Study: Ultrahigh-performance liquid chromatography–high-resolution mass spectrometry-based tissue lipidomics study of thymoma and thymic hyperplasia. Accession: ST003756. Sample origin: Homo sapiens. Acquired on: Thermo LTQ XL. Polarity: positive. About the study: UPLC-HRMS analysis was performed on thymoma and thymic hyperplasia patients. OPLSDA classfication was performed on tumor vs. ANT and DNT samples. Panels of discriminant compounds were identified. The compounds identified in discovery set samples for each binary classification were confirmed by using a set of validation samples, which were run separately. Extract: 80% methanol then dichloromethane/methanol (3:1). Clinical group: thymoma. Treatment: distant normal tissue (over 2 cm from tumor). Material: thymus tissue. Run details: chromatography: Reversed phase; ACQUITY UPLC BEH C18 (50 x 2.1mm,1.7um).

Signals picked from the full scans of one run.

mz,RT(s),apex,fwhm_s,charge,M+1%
628.548,713,5.0e3,23,-,-
102.128,714,7.2e3,19,-,-
838.628,714,2.9e3,13,-,-
273.493,715,4.2e3,85,-,-
197.153,715,2.6e3,12,-,-
904.583,715,2.6e3,19,-,-
788.577,717,5.2e3,13,1,60
198.683,717,3.6e3,8,-,-
788.589,718,8.3e3,19,1,56
788.650,718,8.1e3,18,1,46
130.122,718,3.8e3,73,-,-
260.222,718,3.1e3,206,-,-
788.673,718,2.9e3,9,1,54
128.070,720,4.5e3,114,-,-
592.563,720,3.5e3,18,-,-
176.091,720,2.9e3,6,-,-
196.799,721,5.8e3,4,-,-
654.564,721,3.9e3,28,-,-
246.242,721,2.9e3,33,-,-
429.258,721,2.6e3,16,-,-
145.169,722,8.2e4,21,-,-
598.574,722,6.6e3,75,-,-
579.588,722,2.8e3,16,-,-
972.784,722,2.8e3,51,-,-
756.207,723,3.3e3,26,-,-
123.091,724,5.4e3,41,-,-
239.148,727,3.3e3,17,-,-
755.872,727,3.2e3,25,1,60
240.180,729,7.3e3,91,-,-
196.801,729,6.2e3,33,-,-
690.600,729,5.0e3,25,1,63
158.117,729,4.1e3,52,-,-
756.540,729,2.6e3,19,3,75
111.091,730,3.3e4,249,-,-
578.585,730,6.8e3,18,-,-
173.201,730,4.1e3,16,-,-
814.629,731,1.8e4,23,1,45
662.569,732,5.4e3,16,1,55
143.081,732,3.7e3,13,-,-
123.055,733,4.8e4,40,-,-
